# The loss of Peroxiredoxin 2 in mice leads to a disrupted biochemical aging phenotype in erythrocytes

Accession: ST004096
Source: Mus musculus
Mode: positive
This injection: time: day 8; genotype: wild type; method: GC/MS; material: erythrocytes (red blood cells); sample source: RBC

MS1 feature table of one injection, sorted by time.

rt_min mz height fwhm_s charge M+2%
17.25 96.8 7.9e4 3 - -
17.25 344.2 6.3e4 2 - -
17.26 195.1 1.1e5 4 - -
17.26 431.3 8.8e4 2 - -
17.26 252.8 8.7e4 2 - -
17.26 132.4 1.0e5 3 - -
17.26 134.9 1.2e5 1 - -
17.26 400.3 6.4e4 1 - -
17.27 250.6 7.2e4 2 - -
17.27 280.4 1.7e5 1 - -
17.27 430.0 1.2e5 2 - -
17.27 268.0 9.1e4 2 - -
17.28 190.2 1.1e5 1 - -
17.28 490.3 6.7e4 1 - -
17.28 102.6 6.0e4 3 - -
17.28 149.0 1.3e5 4 - -
17.29 118.5 8.2e4 2 - -
17.29 432.3 7.2e4 2 - -
17.29 265.8 6.6e4 2 - -
17.30 278.9 7.8e4 2 - -
17.30 105.1 6.7e4 2 - -
17.30 88.4 6.1e4 3 - -
17.30 165.2 7.1e4 4 - -
17.31 96.9 6.5e4 2 - -
17.31 354.6 9.7e4 5 - -
17.31 220.2 6.7e4 4 - -
17.31 266.7 1.3e5 2 - -
17.31 253.1 1.3e5 9 - -
17.31 103.0 9.0e4 6 - -
17.31 431.2 8.0e4 4 - -
17.31 277.8 6.7e4 3 - -
17.31 428.4 6.2e4 3 - -
17.32 203.1 7.0e4 6 - -
17.32 87.2 6.5e4 6 - -
17.32 114.8 6.1e4 3 - -
17.32 132.8 2.1e5 1 - -
17.32 251.0 1.0e5 3 - -
17.32 239.0 8.3e4 10 - -
17.32 503.3 7.7e4 2 - -
17.33 339.5 7.7e4 2 - -
17.33 357.2 6.6e4 2 - -
17.33 344.2 6.5e4 3 - -
17.34 165.0 8.1e4 3 - -
17.34 218.8 7.4e4 3 - -
17.34 264.8 7.0e4 1 - -
17.34 295.1 6.5e4 3 - -
17.34 280.0 1.6e5 2 - -
17.34 222.2 1.1e5 2 - -
17.34 401.1 9.4e4 2 - -
17.34 89.0 7.9e4 2 - -
17.34 241.0 6.1e4 1 - -
17.35 415.1 1.4e5 8 - -
17.35 134.8 1.3e5 1 - -
17.35 76.6 7.9e4 1 - -
17.35 177.1 1.5e5 8 - -
17.35 115.1 8.3e4 2 - -
17.35 57.2 6.6e4 2 - -
17.36 329.0 9.6e4 2 - -
17.36 489.2 9.4e4 1 - -
17.36 252.1 7.5e4 2 - -
17.37 146.3 1.7e5 2 - -
17.37 416.1 6.8e4 6 - -
17.37 88.2 6.2e4 1 - -
17.37 146.0 9.0e4 1 - -
17.37 189.1 7.2e4 2 - -
17.37 120.1 6.8e4 2 - -
17.37 116.7 6.1e4 2 - -
17.38 248.8 1.0e5 3 - -
17.38 178.2 9.4e4 2 - -
17.38 85.1 6.8e4 4 - -
17.38 131.2 1.0e5 2 - -
17.38 269.2 9.5e4 1 - -
17.38 144.9 6.8e4 1 - -
17.38 165.1 6.6e4 5 - -
17.38 72.2 2.6e5 6 - -
17.38 219.2 8.0e4 4 - -
17.39 284.1 8.6e4 2 - -
17.39 88.9 7.6e4 2 - -
17.40 264.6 7.9e4 2 - -
17.40 97.0 1.2e5 3 - -
17.40 129.1 6.4e4 3 - -
17.40 313.2 6.2e4 1 - -
17.41 71.9 1.3e5 2 - -
17.41 220.4 8.0e4 2 - -
17.41 339.1 7.6e4 4 - -
17.41 132.0 7.4e4 3 - -
17.41 197.2 1.3e5 12 - -
17.41 268.1 1.2e5 2 - -
17.41 190.3 1.0e5 2 - -
17.41 295.1 8.2e4 2 - -
17.41 399.1 7.4e4 2 - -
17.41 81.2 6.3e4 2 - -
17.41 311.3 1.8e5 2 - -
17.41 354.5 1.0e5 2 - -
17.41 250.2 6.8e4 2 - -
17.41 102.7 6.4e4 2 - -
17.42 121.0 6.1e4 2 - -
17.42 236.9 6.0e4 2 - -
17.42 430.1 1.3e5 2 - -
17.42 401.3 7.9e4 3 - -
17.42 87.2 6.6e4 2 - -
17.42 315.1 6.0e4 5 1 -
17.43 239.1 1.0e5 2 - -
17.43 117.0 9.3e4 3 - -
17.43 95.1 7.8e4 3 - -
17.43 78.1 6.1e4 3 - -
17.43 146.2 1.1e5 2 - -
17.43 188.9 6.7e4 1 - -
17.43 202.9 6.2e4 1 - -
17.43 503.1 8.6e4 2 - -
17.43 399.2 8.3e4 1 - -
17.44 219.0 8.4e4 7 - -
17.44 114.9 7.2e4 3 - -
17.44 255.1 6.1e4 2 - -
17.45 352.9 6.2e4 1 - -
17.45 204.5 1.5e5 4 - -
17.45 210.1 1.1e5 2 - -
17.45 180.2 6.0e4 1 - -
17.45 251.1 1.0e5 11 - -
17.46 249.1 1.4e5 5 - -
17.46 146.0 9.9e4 5 - -
17.46 163.1 9.5e4 8 - -
17.46 293.1 9.0e4 2 - -
17.46 175.2 8.7e4 2 - -
17.46 328.0 1.2e5 2 - -
17.46 105.0 6.5e4 7 - -
17.47 176.1 8.0e4 1 - -
17.47 204.1 1.1e5 5 - -
17.47 400.2 8.7e4 1 - -
17.47 344.1 8.2e4 1 - -
17.47 338.1 7.4e4 3 - -
17.48 96.7 1.6e5 1 - -
17.48 222.1 8.6e4 1 - -
17.48 71.3 7.9e4 8 - -
17.48 357.2 6.9e4 3 - -
17.48 104.0 6.8e4 2 - -
17.48 430.2 1.2e5 3 - -
17.48 339.2 9.3e4 2 - -
17.48 189.4 6.0e4 2 - -
17.48 203.2 9.2e4 2 - -
17.48 162.1 6.2e4 1 - -
17.49 178.1 7.8e4 3 - -
17.49 340.6 2.5e5 2 - -
17.50 71.6 8.2e4 1 - -
17.50 358.1 6.1e4 2 - -
17.50 324.4 1.5e5 2 - -
17.50 87.2 8.5e4 2 - -
17.51 72.0 1.2e5 2 - -
17.51 131.3 9.1e4 1 - -
17.51 132.6 1.9e5 1 - -
17.51 210.3 1.1e5 2 - -
17.51 145.3 7.0e4 3 - -
17.51 239.2 6.6e4 2 - -
17.52 105.1 7.8e4 4 - -
17.52 278.8 1.0e5 1 - -
17.53 252.1 6.0e4 1 - -
17.53 118.2 6.0e4 2 - -
17.54 95.4 9.6e4 2 - -
17.54 238.9 7.8e4 3 - -
17.54 189.3 6.2e4 2 - -
17.54 205.0 2.4e5 5 - -
17.54 264.7 1.1e5 2 - -
17.54 340.1 1.0e5 4 - -
17.54 219.0 6.5e4 1 - -
17.54 176.1 6.3e4 4 - -
17.55 353.2 7.4e4 1 - -
17.55 284.1 7.2e4 2 - -
17.56 339.0 6.2e4 3 - -
17.56 356.2 1.1e5 4 - -
17.56 204.2 1.0e5 5 - -
17.56 91.2 7.0e4 2 - -
17.57 416.1 7.7e4 2 - -
17.58 428.7 1.2e5 4 - -
17.58 223.1 7.4e4 7 - -
17.58 177.0 1.4e5 3 - -
17.58 96.9 9.6e4 4 - -
17.58 323.1 6.7e4 2 - -
17.58 89.1 6.7e4 3 - -
17.58 357.1 1.0e5 1 - -
17.58 103.0 9.6e4 2 - -
17.58 120.2 8.0e4 2 - -
17.58 55.1 7.8e4 10 - -
17.59 280.1 1.6e5 4 - -
17.59 249.1 1.4e5 5 - -
17.59 399.1 1.0e5 3 - -
17.59 278.7 8.6e4 3 - -
17.59 279.6 1.3e5 2 - -
17.59 115.1 6.7e4 4 - -
17.59 323.7 6.2e4 3 - -
17.60 430.6 7.6e4 3 - -
17.60 189.9 7.3e4 3 - -
17.60 58.6 6.6e4 2 - -
17.61 219.1 8.4e4 2 - -
17.61 295.0 7.6e4 6 - -
17.61 121.1 6.0e4 8 - -
17.62 97.2 6.0e4 1 - -
17.62 268.0 9.2e4 2 - -
17.62 324.2 7.1e4 3 - -
17.62 176.2 7.0e4 1 - -
17.62 344.0 6.7e4 2 - -
17.62 134.6 6.1e4 1 - -
17.63 71.2 9.6e4 4 - -
17.63 91.1 6.6e4 4 - -
17.63 503.2 6.6e4 3 - -
17.63 119.1 1.3e5 7 - -
17.63 132.1 6.5e4 3 - -
17.63 340.0 1.1e5 3 - -
17.63 175.3 6.2e4 4 - -
17.63 202.2 6.2e4 1 - -
17.63 428.2 6.1e4 1 - -
17.64 57.2 7.5e4 3 - -
17.64 190.0 7.3e4 2 - -
17.64 219.5 7.0e4 1 - -
17.64 134.0 7.5e4 2 - -
17.64 296.2 6.6e4 1 - -
17.65 204.4 1.3e5 3 - -
17.65 103.1 1.0e5 3 - -
17.65 118.5 8.2e4 4 - -
17.65 220.5 7.9e4 3 - -
17.65 132.3 1.2e5 3 - -
17.65 189.1 7.7e4 3 - -
17.65 323.2 7.5e4 2 - -
17.65 417.1 6.1e4 6 - -
17.66 329.1 1.1e5 3 - -
17.66 322.8 7.9e4 2 - -
17.66 179.1 7.7e4 3 - -
17.66 340.4 2.1e5 4 - -
17.66 431.2 1.1e5 1 1 -
17.66 293.1 8.6e4 2 - -
17.66 279.0 8.5e4 3 - -
17.66 190.3 7.2e4 2 - -
17.67 250.9 1.4e5 11 - -
17.67 268.1 1.0e5 3 - -
17.67 313.1 7.2e4 1 - -
17.67 89.0 6.7e4 2 - -
17.67 355.3 1.4e5 2 - -
17.67 264.7 9.4e4 3 - -
17.67 95.3 7.8e4 3 - -
17.68 149.1 1.4e5 2 - -
17.68 55.1 9.1e4 4 - -
17.68 96.8 9.0e4 1 - -
17.68 315.1 6.9e4 2 - -
17.68 359.1 5.9e4 2 - -
17.68 266.1 1.1e5 5 - -
17.68 189.5 9.4e4 1 - -
17.69 146.2 1.2e5 4 - -
17.69 115.0 8.2e4 3 - -
17.69 549.2 7.6e4 2 - -
17.69 311.0 6.2e4 1 - -
17.70 203.1 1.3e5 2 - -
17.70 176.1 6.6e4 2 - -
17.70 145.1 9.5e4 1 - -
17.70 354.3 7.4e4 2 - -
17.70 314.1 6.9e4 1 - -
17.70 163.4 6.0e4 2 - -
17.70 190.5 1.6e5 1 - -
17.70 220.5 1.1e5 1 - -
17.70 222.1 8.6e4 3 - -
17.70 357.3 6.1e4 2 - -
17.71 134.2 9.2e4 4 - -
17.71 357.0 8.7e4 4 - -
17.71 77.1 7.5e4 4 - -
17.71 284.2 6.9e4 1 - -
17.71 279.6 1.2e5 4 - -
17.71 150.1 6.1e4 2 - -
17.72 294.9 8.2e4 2 - -
17.72 132.2 7.1e4 6 - -
17.72 367.1 6.3e4 2 - -
17.72 328.1 1.3e5 4 - -
17.72 219.1 1.1e5 2 - -
17.72 329.1 8.9e4 3 - -
17.72 431.2 8.8e4 2 - -
17.72 78.2 6.0e4 2 - -
17.73 428.7 1.3e5 2 - -
17.73 55.1 7.4e4 2 - -
17.73 299.1 6.7e4 1 1 -
17.73 103.0 8.6e4 3 - -
17.73 400.2 6.6e4 7 - -
17.73 204.6 1.3e5 3 - -
17.74 324.5 1.1e5 1 - -
17.74 503.2 8.3e4 1 - -
17.74 267.7 7.5e4 1 - -
17.74 490.3 6.4e4 1 1 -
17.74 179.4 6.2e4 2 - -
17.74 415.3 1.0e5 3 - -
17.75 338.9 8.3e4 10 - -
17.75 354.4 9.2e4 3 - -
17.75 87.1 8.5e4 1 - -
17.75 81.3 6.9e4 1 - -
17.75 202.2 6.2e4 2 - -
17.76 131.1 8.2e4 4 - -
17.76 205.0 1.7e5 6 - -
17.76 339.8 8.1e4 2 - -
17.77 195.1 8.7e4 4 - -
17.77 417.1 7.2e4 3 - -
17.77 428.1 6.6e4 2 - -
17.77 178.1 6.3e4 7 - -
17.78 222.8 8.1e4 2 - -
17.78 204.0 8.0e4 2 - -
17.78 134.6 6.3e4 3 - -
17.79 157.4 6.2e4 2 - -
17.79 104.1 6.6e4 2 - -
17.80 121.2 6.1e4 3 - -
17.80 269.2 9.3e4 2 - -
17.80 149.0 1.3e5 1 - -
17.81 220.8 1.7e5 1 - -
17.81 222.3 1.2e5 2 - -
17.81 295.2 1.0e5 7 - -
17.81 219.0 9.3e4 4 - -
17.81 78.1 6.8e4 1 - -
17.81 401.1 1.2e5 2 - -
17.81 250.2 7.7e4 2 - -
17.81 311.1 6.2e4 3 - -
17.82 266.1 1.1e5 3 - -
17.82 339.4 8.1e4 5 - -
17.82 165.1 8.0e4 4 - -
17.82 279.1 7.4e4 9 - -
17.82 179.1 8.9e4 3 - -
17.82 87.1 7.0e4 4 - -
17.83 97.0 1.0e5 2 - -
17.83 134.8 9.0e4 1 - -
17.83 324.1 6.2e4 5 - -
17.83 210.2 1.1e5 5 - -
17.83 324.4 9.2e4 2 - -
17.83 117.1 8.2e4 4 - -
17.83 145.1 8.3e4 2 - -
17.84 71.8 1.1e5 3 - -
17.84 132.1 8.1e4 1 - -
17.84 431.3 6.5e4 5 - -
17.85 280.4 2.5e5 1 - -
17.85 354.8 1.7e5 1 - -
17.85 134.0 8.0e4 2 - -
17.85 266.6 8.9e4 3 - -
17.85 223.2 7.6e4 2 - -
17.85 293.2 7.5e4 2 - -
17.85 295.2 7.1e4 2 - -
17.86 279.7 1.5e5 1 - -
17.86 354.4 7.2e4 1 - -
17.86 239.2 7.0e4 2 - -
17.86 490.3 7.0e4 1 - -
17.87 149.1 1.4e5 3 - -
17.87 502.6 6.3e4 2 - -
17.87 428.6 1.2e5 2 - -
17.87 134.1 8.7e4 2 - -
17.87 254.3 6.5e4 1 - -
17.87 414.6 6.1e4 1 - -
17.88 89.0 7.6e4 3 - -
17.88 203.4 6.9e4 2 - -
17.88 118.2 6.7e4 5 - -
17.88 220.2 6.2e4 2 - -
17.88 204.1 9.9e4 2 - -
17.90 205.3 2.0e5 2 - -
17.90 324.4 1.6e5 3 - -
17.90 323.5 6.3e4 2 - -
17.90 250.2 9.5e4 1 - -
17.90 295.1 7.0e4 1 - -
17.90 203.0 6.9e4 2 - -
17.91 178.2 9.6e4 1 - -
17.91 122.3 6.8e4 1 - -
17.91 119.3 6.2e4 2 - -
17.91 383.1 5.9e4 4 - -
17.92 72.0 2.3e5 1 - -
17.92 220.6 1.4e5 2 - -
17.92 279.4 1.2e5 3 - -
17.92 416.1 8.6e4 4 - -
17.92 278.9 1.0e5 3 - -
17.92 163.2 6.5e4 2 - -
17.93 268.0 1.1e5 4 - -
17.93 145.3 9.5e4 3 - -
17.93 218.7 8.1e4 2 - -
17.93 432.2 6.0e4 1 - -
17.93 179.0 9.7e4 6 - -
17.93 315.1 6.3e4 1 - -
17.93 324.8 1.9e5 2 - -
17.93 354.4 8.6e4 2 - -
17.94 146.0 1.2e5 4 - -
17.94 71.2 8.7e4 3 - -
17.94 69.0 6.6e4 1 - -
17.95 78.0 6.2e4 2 - -
17.95 345.1 8.8e4 1 - -
17.95 204.5 1.3e5 2 - -
17.96 96.8 1.1e5 3 - -
17.96 295.0 7.9e4 2 - -
17.96 248.7 6.3e4 3 - -
17.97 149.2 1.1e5 1 - -
17.97 177.9 7.3e4 2 - -
17.98 339.4 1.1e5 3 - -
17.98 132.2 6.7e4 4 - -
17.98 81.3 6.3e4 1 - -
17.98 121.1 6.4e4 4 - -
17.98 279.6 7.9e4 2 - -
17.98 252.1 6.6e4 2 - -
17.99 223.1 7.6e4 1 - -
18.00 96.2 1.9e5 2 - -
18.01 269.1 1.0e5 2 - -
18.01 222.1 6.9e4 3 - -
18.01 204.8 2.0e5 3 - -
18.02 329.0 1.1e5 1 - -
18.02 119.2 9.4e4 3 - -
18.02 414.4 6.1e4 2 - -
